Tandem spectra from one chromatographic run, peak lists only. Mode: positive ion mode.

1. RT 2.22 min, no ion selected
> 50 %: 737.5609	766.5979
10–50 %: 486.9486	502.2205	505.7509	516.2794	680.5740	681.4800	684.6681	693.8348	740.4697	753.5804	767.6428	768.5190	782.7546	792.5053	816.5656	840.8162

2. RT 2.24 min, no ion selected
> 50 %: 653.5310	680.4481	681.4548	766.5765
10–50 %: 423.0604	516.2519	521.2936	627.5002	738.5541	740.5669	741.5004	767.5524	788.5950	794.5355	805.6115	813.6437	816.6419	865.5186

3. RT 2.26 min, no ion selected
> 50 %: 516.2457	680.5017	740.4814	766.5447
10–50 %: 483.5845	502.2556	517.1622	653.6127	654.6199	681.4816	737.5383	738.6750	782.5334	788.0349	794.7038	812.4374	814.6465	816.5951

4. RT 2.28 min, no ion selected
> 50 %: 680.4345	681.4478	766.6170	782.5986	794.6055
10–50 %: 516.3417	539.8338	615.9176	679.5490	697.3422	737.5686	738.5510	740.5090	741.5692	767.6108	768.4332	795.7182	812.6509

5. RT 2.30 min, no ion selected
> 50 %: 516.3409	653.4805	680.3771	766.5175	767.6630
10–50 %: 502.3324	531.3546	575.0853	681.4267	683.4179	684.8322	740.5968	768.4968	769.8886	812.4409	813.4615	814.6384	817.7422

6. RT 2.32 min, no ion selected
> 50 %: 502.3848	680.4237	681.3998	737.6870	740.5775	766.4836
10–50 %: 511.2187	653.5934	654.4460	662.2512	739.6427	767.6707	768.4839	782.6917	794.6365	816.7057	840.5743	866.9188

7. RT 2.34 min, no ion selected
> 50 %: 766.5567
10–50 %: 423.1729	516.3334	572.5820	653.5446	680.5276	681.4883	683.5268	737.5117	739.7291	740.4508	741.5845	767.6599	788.5212	794.5724	812.4171	816.4687	840.6865

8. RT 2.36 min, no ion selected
> 50 %: 680.4346	681.4422	737.4925	766.4891
10–50 %: 502.2377	515.5719	516.3439	542.4169	654.4518	696.6154	740.4360	765.5641	767.5847	768.6811	787.8337	794.6145	818.4879	820.8729

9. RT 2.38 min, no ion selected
> 50 %: 680.4399	766.6075
10–50 %: 502.2814	509.3369	516.3785	681.5402	685.3369	737.6148	740.6014	742.7175	754.5618	765.6409	767.5278	768.7468	780.5566	783.5796	794.5938	840.5660

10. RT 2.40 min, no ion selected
> 50 %: 516.2142	680.3907	766.5522	767.7184
10–50 %: 448.7502	467.9168	502.2674	517.2822	528.2510	653.6378	704.0845	737.5596	738.6305	739.6342	740.4857	794.7231	795.6854	816.6743

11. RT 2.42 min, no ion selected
> 50 %: 516.3353	680.4741	740.5453	766.5524
10–50 %: 445.4185	536.4948	538.8356	653.5917	654.6357	737.3715	738.6379	739.3658	741.5759	767.5144	768.6729	782.6441	794.4076	816.7553

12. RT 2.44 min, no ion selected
> 50 %: 516.3130	680.4208	766.5839	794.6179
10–50 %: 502.2013	530.5572	531.9174	555.8569	586.4476	679.6024	681.4740	696.5055	737.5322	740.5567	755.5862	767.5916	768.6958	812.5361

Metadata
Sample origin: Mus musculus
MS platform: TSQ Altis
This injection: treatment: control diet (OpenStandard Diet); material: cerebrum (brain); sample source: Cerebrum; chromatography: None (Direct infusion)
Data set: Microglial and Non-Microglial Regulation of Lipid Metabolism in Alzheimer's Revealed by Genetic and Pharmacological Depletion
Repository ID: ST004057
